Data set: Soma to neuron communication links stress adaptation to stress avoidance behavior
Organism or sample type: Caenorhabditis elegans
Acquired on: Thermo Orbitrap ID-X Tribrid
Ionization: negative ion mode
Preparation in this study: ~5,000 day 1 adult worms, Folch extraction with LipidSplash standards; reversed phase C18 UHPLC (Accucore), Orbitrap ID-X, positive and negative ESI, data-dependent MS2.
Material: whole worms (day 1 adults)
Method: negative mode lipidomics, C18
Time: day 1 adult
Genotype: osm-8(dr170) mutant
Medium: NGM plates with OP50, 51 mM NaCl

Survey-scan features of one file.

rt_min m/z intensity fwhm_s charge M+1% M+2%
0.84 379.1759 4.2e4 12 - - -
0.84 268.1916 4.1e4 11 - - -
0.87 327.1811 1.6e5 32 1 25 -
0.87 265.1440 1.3e5 11 - - -
0.87 329.1968 1.3e5 15 - - -
0.87 257.1756 1.1e5 17 - - -
0.87 265.1572 7.8e4 9 - - -
0.87 353.1965 6.5e4 23 - - -
0.87 340.2126 6.2e4 8 - - -
0.87 367.2485 4.7e4 17 - - -
0.87 290.1325 4.3e4 15 - - -
0.87 337.1654 4.0e4 23 - - -
0.87 425.2905 4.0e4 12 - - -
0.87 321.1341 3.8e4 12 - - -
0.87 351.1809 3.8e4 19 - - -
0.89 283.1550 1.9e5 37 - - -
0.89 285.0287 1.8e5 11 - - -
0.89 506.2519 1.1e5 11 - - -
0.89 399.2385 9.7e4 38 - - -
0.89 295.1549 8.5e4 39 - - -
0.89 420.1661 6.9e4 8 - - -
0.89 317.0003 5.8e4 14 - - -
0.89 256.1269 4.8e4 9 - - -
0.89 427.2696 4.7e4 23 - - -
0.89 411.2384 4.6e4 15 - - -
0.89 319.1551 4.1e4 18 - - -
0.89 258.1426 3.9e4 11 - - -
0.92 269.1756 1.9e5 32 - - -
0.92 826.5427 1.3e5 11 - - -
0.92 375.2385 8.3e4 12 - - -
0.92 301.0056 7.9e4 15 - - -
0.92 383.2071 7.2e4 38 - - -
0.92 425.0734 6.1e4 6 - - -
0.92 411.2748 5.0e4 12 - - -
0.92 288.2924 4.0e4 11 - - -
0.94 283.1913 2.2e5 18 - - -
0.94 374.0760 2.0e5 9 - - -
0.94 399.2747 1.3e5 27 - - -
0.94 250.1562 1.1e5 6 - - -
0.94 281.1756 1.0e5 35 - - -
